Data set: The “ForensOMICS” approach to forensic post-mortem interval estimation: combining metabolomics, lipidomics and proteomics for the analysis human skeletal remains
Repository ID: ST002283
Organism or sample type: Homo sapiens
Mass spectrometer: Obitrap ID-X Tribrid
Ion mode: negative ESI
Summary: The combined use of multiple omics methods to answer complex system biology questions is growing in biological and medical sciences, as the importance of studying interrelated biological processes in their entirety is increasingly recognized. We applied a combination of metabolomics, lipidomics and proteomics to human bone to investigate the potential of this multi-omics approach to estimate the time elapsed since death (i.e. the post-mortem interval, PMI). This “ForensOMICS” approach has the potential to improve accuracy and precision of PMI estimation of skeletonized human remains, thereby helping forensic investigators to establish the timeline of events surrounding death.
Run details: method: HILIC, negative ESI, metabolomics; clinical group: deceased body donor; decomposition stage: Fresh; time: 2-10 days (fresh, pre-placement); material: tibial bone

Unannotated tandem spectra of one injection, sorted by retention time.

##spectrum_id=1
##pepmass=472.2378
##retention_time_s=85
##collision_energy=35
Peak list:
87.071 = 75
110.968 = 76
178.783 = 69
222.136 = 66
422.708 = 100

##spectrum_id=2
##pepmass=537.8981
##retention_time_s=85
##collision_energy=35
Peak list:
129.110 = 87
129.975 = 98
198.895 = 90
260.188 = 78
308.028 = 100
310.880 = 93
382.651 = 86
475.250 = 83
520.932 = 82

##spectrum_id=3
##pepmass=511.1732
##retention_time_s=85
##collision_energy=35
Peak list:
102.956 = 38
238.931 = 17
274.025 = 12
315.062 = 28
315.910 = 13
333.071 = 100
343.934 = 13
374.846 = 12
411.263 = 12
465.168 = 65

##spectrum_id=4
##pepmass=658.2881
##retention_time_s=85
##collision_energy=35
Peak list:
100.933 = 5
115.920 = 4
158.974 = 4
311.012 = 3
358.716 = 3
375.237 = 13
462.285 = 13
480.295 = 100
480.334 = 5
612.391 = 54

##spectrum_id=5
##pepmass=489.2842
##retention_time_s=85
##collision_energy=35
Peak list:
68.995 = 23
112.985 = 100
123.919 = 21
148.956 = 25
154.059 = 24
198.168 = 21
207.124 = 21
284.931 = 25
293.249 = 21
403.026 = 22

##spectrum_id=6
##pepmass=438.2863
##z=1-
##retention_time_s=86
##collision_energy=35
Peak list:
100.982 = 98
188.865 = 89
214.923 = 87
290.095 = 100

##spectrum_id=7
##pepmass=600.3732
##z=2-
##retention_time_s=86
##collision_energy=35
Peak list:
147.291 = 38
147.300 = 45
147.308 = 96
147.318 = 64
147.327 = 49
173.401 = 81
173.410 = 100
449.558 = 36
554.369 = 80
990.397 = 36

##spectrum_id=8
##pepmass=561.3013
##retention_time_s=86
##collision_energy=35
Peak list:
98.886 = 90
107.875 = 88
112.997 = 72
135.819 = 91
236.778 = 87
255.224 = 100
328.185 = 83

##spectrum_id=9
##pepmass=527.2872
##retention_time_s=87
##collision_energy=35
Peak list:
73.027 = 12
143.877 = 11
159.148 = 13
186.928 = 36
254.916 = 55
297.024 = 12
322.902 = 42
362.393 = 16
391.232 = 100
481.283 = 53

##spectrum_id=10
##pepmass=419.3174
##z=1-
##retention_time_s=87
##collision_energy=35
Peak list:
89.024 = 63
172.909 = 12
225.998 = 24
244.009 = 100
264.179 = 13
276.777 = 14
358.284 = 19
376.104 = 32

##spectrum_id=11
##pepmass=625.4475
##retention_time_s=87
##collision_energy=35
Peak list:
221.154 = 100
236.104 = 100
293.174 = 99
315.061 = 53
411.722 = 31
439.299 = 28
447.158 = 34
483.734 = 28
579.251 = 33
598.107 = 26

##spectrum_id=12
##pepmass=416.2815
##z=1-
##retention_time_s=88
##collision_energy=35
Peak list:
84.009 = 100
93.936 = 27
111.865 = 24
162.945 = 23

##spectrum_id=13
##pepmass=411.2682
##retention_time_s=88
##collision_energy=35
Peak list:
82.082 = 81
112.075 = 89
185.183 = 83
239.795 = 100
323.734 = 93
378.129 = 93

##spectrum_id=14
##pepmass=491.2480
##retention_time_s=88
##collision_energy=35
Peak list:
71.024 = 9
95.027 = 8
100.933 = 100
115.920 = 67
158.974 = 81
237.769 = 8
331.265 = 19
395.731 = 9
445.352 = 14
474.483 = 9

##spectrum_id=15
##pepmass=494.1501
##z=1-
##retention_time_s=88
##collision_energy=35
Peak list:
146.874 = 38
210.968 = 36
225.998 = 89
316.048 = 88
358.095 = 80
448.144 = 100

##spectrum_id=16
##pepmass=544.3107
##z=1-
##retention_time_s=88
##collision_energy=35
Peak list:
188.145 = 5
376.238 = 9
392.235 = 5
395.023 = 5
463.288 = 9
468.508 = 5
481.297 = 89
483.944 = 5
499.308 = 100
529.180 = 5

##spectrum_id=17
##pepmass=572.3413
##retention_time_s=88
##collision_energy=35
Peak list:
123.083 = 22
135.986 = 19
480.295 = 67
526.336 = 100

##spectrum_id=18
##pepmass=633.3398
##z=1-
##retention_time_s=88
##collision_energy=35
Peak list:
94.894 = 89
173.174 = 83
186.018 = 93
207.884 = 83
255.148 = 97
404.432 = 82
630.348 = 100

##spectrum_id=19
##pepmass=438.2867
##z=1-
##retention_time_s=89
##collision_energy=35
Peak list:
68.045 = 85
106.935 = 92
129.863 = 82
216.991 = 100
423.757 = 92

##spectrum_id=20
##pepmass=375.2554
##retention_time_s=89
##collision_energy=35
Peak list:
102.956 = 100
144.136 = 65
152.005 = 64
165.108 = 65
190.237 = 65
201.029 = 73
310.322 = 72
346.293 = 67
357.282 = 93
367.105 = 64

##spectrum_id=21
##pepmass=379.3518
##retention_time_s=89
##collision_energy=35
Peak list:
75.968 = 10
146.960 = 38
164.092 = 10
174.955 = 100
242.942 = 23
319.887 = 12

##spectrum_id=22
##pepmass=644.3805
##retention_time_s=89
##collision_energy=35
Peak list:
93.861 = 32
101.116 = 34
132.945 = 36
214.055 = 32
293.355 = 34
435.171 = 37
508.327 = 100
509.942 = 40
598.374 = 75
602.022 = 35

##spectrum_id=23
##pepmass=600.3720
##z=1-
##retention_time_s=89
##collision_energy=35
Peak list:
75.949 = 32
131.926 = 29
144.826 = 32
144.861 = 27
471.791 = 35
554.369 = 100

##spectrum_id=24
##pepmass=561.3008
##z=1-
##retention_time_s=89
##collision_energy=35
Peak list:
124.151 = 88
155.902 = 72
166.978 = 80
196.881 = 81
212.796 = 74
229.042 = 76
373.307 = 82
379.079 = 86
387.157 = 88
447.021 = 100

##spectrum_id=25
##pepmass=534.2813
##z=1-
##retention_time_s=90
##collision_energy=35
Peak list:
73.959 = 100
92.015 = 84
110.996 = 98
181.085 = 94
211.112 = 95
313.042 = 98

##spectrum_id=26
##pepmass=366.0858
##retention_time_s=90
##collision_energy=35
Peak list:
109.048 = 55
132.850 = 56
226.025 = 65
322.097 = 100
366.086 = 78

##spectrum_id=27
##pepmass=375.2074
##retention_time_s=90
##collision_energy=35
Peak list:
63.929 = 92
129.069 = 100
196.113 = 96
338.216 = 93

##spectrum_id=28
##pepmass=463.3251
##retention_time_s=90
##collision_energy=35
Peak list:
77.120 = 19
147.288 = 23
147.297 = 28
147.306 = 47
147.316 = 62
147.325 = 31
147.334 = 24
173.403 = 100
173.412 = 41
417.319 = 21

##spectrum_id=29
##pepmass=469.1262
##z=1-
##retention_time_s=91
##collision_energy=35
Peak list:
70.059 = 34
95.107 = 35
227.875 = 38
301.359 = 37
333.071 = 100
423.121 = 60

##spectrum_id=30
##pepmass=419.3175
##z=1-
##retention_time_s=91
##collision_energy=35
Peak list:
89.024 = 54
108.009 = 28
164.833 = 31
244.008 = 100
258.314 = 28
260.967 = 27
358.282 = 49
368.276 = 30
376.105 = 56
410.020 = 35

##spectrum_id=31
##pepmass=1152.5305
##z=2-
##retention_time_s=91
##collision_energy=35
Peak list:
168.493 = 14
173.407 = 100
204.616 = 13
266.464 = 14
286.599 = 14
400.758 = 16
419.754 = 15
421.722 = 16
484.661 = 18
1130.039 = 20

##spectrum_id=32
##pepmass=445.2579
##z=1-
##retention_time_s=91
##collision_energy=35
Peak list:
68.995 = 41
112.985 = 100
173.409 = 1

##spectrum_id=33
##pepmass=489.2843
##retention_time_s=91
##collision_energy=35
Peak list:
68.995 = 35
75.913 = 2
112.985 = 100
176.994 = 2

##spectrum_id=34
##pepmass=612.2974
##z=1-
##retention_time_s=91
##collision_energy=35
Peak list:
87.935 = 5
112.985 = 100
129.042 = 5
184.018 = 6
374.329 = 5
434.528 = 5
559.417 = 6

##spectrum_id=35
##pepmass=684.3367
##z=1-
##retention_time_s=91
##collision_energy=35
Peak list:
112.985 = 100
236.251 = 7
310.235 = 6
462.376 = 7
591.828 = 7

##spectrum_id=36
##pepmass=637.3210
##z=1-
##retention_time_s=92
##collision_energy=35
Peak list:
98.978 = 12
107.951 = 11
112.985 = 100
238.779 = 14
242.034 = 13
267.293 = 14
311.885 = 13
438.855 = 13
442.335 = 15
600.367 = 12

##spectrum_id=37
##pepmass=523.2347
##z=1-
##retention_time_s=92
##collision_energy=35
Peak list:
103.120 = 23
112.985 = 100
216.242 = 26
261.975 = 23
291.075 = 25
319.096 = 24
459.497 = 29

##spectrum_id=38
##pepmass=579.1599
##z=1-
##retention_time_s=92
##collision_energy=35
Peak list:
82.049 = 10
90.060 = 12
112.985 = 100
371.223 = 14

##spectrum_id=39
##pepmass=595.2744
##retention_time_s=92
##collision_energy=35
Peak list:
112.985 = 100
209.896 = 20
417.281 = 19
490.819 = 20
581.160 = 19

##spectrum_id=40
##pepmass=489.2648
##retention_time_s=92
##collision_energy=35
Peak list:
68.995 = 27
112.985 = 100
136.990 = 1
141.048 = 2
141.882 = 1
183.910 = 1
308.912 = 2
404.040 = 2

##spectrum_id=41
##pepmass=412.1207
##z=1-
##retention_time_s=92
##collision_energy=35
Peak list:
68.995 = 44
112.985 = 100

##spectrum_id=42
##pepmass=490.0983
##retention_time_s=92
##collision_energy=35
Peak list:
68.995 = 27
111.148 = 4
112.985 = 100
113.988 = 7
128.872 = 4
199.118 = 4
263.809 = 5
462.049 = 5
478.840 = 4

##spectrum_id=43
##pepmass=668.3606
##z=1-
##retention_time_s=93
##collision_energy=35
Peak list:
89.043 = 19
108.879 = 21
112.985 = 100
124.876 = 19
162.146 = 21
198.951 = 20
274.290 = 28
554.834 = 27

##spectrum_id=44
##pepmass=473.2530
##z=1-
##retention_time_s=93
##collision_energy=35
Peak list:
68.995 = 32
86.047 = 3
112.985 = 100
201.164 = 3
223.113 = 3
257.958 = 3
307.857 = 3
407.974 = 3
411.893 = 3
459.129 = 3

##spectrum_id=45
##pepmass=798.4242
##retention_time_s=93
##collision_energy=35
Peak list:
112.937 = 28
112.985 = 100
134.920 = 41
188.997 = 40
242.998 = 48
354.191 = 52
371.397 = 51
600.438 = 48
644.057 = 50
752.340 = 53

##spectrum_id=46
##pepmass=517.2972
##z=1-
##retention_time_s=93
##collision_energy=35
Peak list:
72.553 = 5
75.174 = 5
93.741 = 5
102.452 = 5
112.985 = 100
119.723 = 5
151.208 = 5
173.406 = 37
181.744 = 5
436.475 = 5

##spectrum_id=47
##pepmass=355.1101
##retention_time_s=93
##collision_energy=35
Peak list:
68.995 = 57
80.048 = 4
112.985 = 100
116.998 = 3
127.929 = 4
133.084 = 3
241.118 = 8
281.802 = 4
327.956 = 4

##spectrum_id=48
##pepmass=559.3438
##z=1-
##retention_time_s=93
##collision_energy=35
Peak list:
75.006 = 5
105.097 = 5
112.985 = 100
131.098 = 5
148.074 = 6
246.931 = 6
253.321 = 6
353.106 = 6

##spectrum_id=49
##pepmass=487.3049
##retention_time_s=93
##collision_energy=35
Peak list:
68.995 = 32
112.985 = 100
130.937 = 5
241.997 = 5
308.050 = 5
444.196 = 6

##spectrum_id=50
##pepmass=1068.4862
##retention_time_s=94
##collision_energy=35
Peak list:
120.070 = 29
152.995 = 35
156.195 = 39
513.461 = 46
559.286 = 51
614.667 = 51
707.171 = 49
1028.021 = 52
1068.482 = 100

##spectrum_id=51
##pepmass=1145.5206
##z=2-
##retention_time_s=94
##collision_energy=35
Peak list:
173.399 = 24
173.409 = 100
300.285 = 7
396.942 = 7
683.469 = 7
926.090 = 7
1099.063 = 10
1099.527 = 9
1145.526 = 8
1895.236 = 8

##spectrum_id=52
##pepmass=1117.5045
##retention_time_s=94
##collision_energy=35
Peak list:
135.825 = 64
159.102 = 71
265.854 = 82
297.234 = 74
394.349 = 73
412.965 = 77
509.990 = 83
723.462 = 93
896.868 = 100
1071.515 = 81

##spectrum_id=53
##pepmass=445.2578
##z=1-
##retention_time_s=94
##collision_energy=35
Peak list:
68.995 = 38
112.985 = 100
173.406 = 1

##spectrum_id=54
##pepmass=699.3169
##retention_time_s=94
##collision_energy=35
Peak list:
112.986 = 100
153.957 = 17
278.254 = 20
305.970 = 17
326.072 = 19
399.963 = 21
414.014 = 20
585.325 = 22
640.053 = 23

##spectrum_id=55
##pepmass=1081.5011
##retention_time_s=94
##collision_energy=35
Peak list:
131.827 = 69
202.883 = 74
232.798 = 69
256.027 = 70
316.260 = 77
490.960 = 76
673.298 = 94
985.018 = 87
1035.032 = 100
1035.491 = 86

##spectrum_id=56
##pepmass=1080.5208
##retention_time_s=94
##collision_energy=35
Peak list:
108.844 = 45
173.954 = 73
371.306 = 79
509.306 = 81
599.041 = 80
826.613 = 80
1034.030 = 83
1034.499 = 100

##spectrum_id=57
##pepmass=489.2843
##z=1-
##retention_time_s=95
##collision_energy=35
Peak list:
68.995 = 31
112.985 = 100
177.071 = 2
178.905 = 2
420.188 = 1
459.736 = 1

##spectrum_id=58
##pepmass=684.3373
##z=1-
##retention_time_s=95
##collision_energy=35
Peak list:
89.971 = 6
90.918 = 5
96.960 = 6
112.985 = 100
123.130 = 6
142.167 = 6
186.986 = 6
381.138 = 6
433.717 = 6
666.010 = 8

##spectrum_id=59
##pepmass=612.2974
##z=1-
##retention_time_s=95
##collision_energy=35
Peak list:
87.915 = 5
93.999 = 5
112.985 = 100
271.317 = 4
498.294 = 7

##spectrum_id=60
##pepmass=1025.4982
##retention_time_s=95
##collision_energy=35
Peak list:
116.038 = 46
141.067 = 52
171.119 = 64
311.382 = 69
332.306 = 68
394.656 = 66
569.156 = 77
935.465 = 90
978.991 = 100
